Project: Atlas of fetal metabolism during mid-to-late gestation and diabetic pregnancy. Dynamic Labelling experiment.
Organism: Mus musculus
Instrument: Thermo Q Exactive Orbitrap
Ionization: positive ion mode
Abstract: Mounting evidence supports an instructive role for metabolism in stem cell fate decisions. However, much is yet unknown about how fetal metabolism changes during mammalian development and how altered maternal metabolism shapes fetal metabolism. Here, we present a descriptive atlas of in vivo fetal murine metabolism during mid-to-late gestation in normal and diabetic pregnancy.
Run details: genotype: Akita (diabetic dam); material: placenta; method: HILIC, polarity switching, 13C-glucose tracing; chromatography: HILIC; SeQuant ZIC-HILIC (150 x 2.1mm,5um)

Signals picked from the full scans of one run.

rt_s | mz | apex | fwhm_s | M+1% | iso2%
455 | 284.031 | 2.9e4 | 26 | - | -
455 | 383.055 | 2.7e4 | 13 | - | -
455 | 272.171 | 2.5e4 | 33 | - | -
455 | 405.093 | 2.5e4 | 16 | - | -
455 | 112.108 | 2.3e4 | 59 | - | -
455 | 399.029 | 1.5e4 | 19 | - | -
455 | 423.181 | 1.5e4 | 23 | - | -
455 | 790.568 | 1.1e4 | 29 | - | -
455 | 158.165 | 1.0e4 | 883 | - | -
455 | 324.044 | 1.0e4 | 20 | - | -
455 | 256.263 | 8.0e3 | 83 | - | -
455 | 856.782 | 7.2e3 | 19 | - | -
459 | 358.121 | 7.2e4 | 19 | - | -
459 | 199.990 | 3.9e4 | 13 | - | -
459 | 203.048 | 2.9e4 | 10 | - | -
459 | 205.081 | 2.7e4 | 23 | - | -
459 | 276.047 | 2.5e4 | 19 | - | -
459 | 338.181 | 2.4e4 | 16 | - | -
459 | 128.070 | 1.8e4 | 23 | - | -
459 | 168.963 | 1.7e4 | 29 | - | -
459 | 164.091 | 1.4e4 | 19 | - | -
459 | 673.348 | 1.2e4 | 26 | - | -
459 | 504.177 | 9.9e3 | 16 | - | -
459 | 482.196 | 9.9e3 | 16 | - | -
459 | 230.247 | 9.1e3 | 662 | - | -
459 | 171.109 | 6.8e3 | 40 | - | -
459 | 156.102 | 6.5e3 | 29 | - | -
462 | 100.112 | 6.3e4 | 41 | - | -
462 | 173.021 | 5.3e4 | 23 | - | -
462 | 260.073 | 4.2e4 | 23 | - | -
462 | 238.091 | 3.5e4 | 23 | - | -
462 | 133.060 | 3.0e4 | 29 | - | -
462 | 268.029 | 2.6e4 | 23 | - | -
462 | 161.128 | 2.1e4 | 17 | - | -
462 | 140.010 | 1.6e4 | 36 | - | -
462 | 310.112 | 1.5e4 | 17 | - | -
462 | 216.984 | 1.4e4 | 17 | - | -
462 | 160.097 | 1.2e4 | 127 | - | -
462 | 89.079 | 6.3e3 | 40 | - | -
465 | 115.087 | 5.0e4 | 17 | - | -
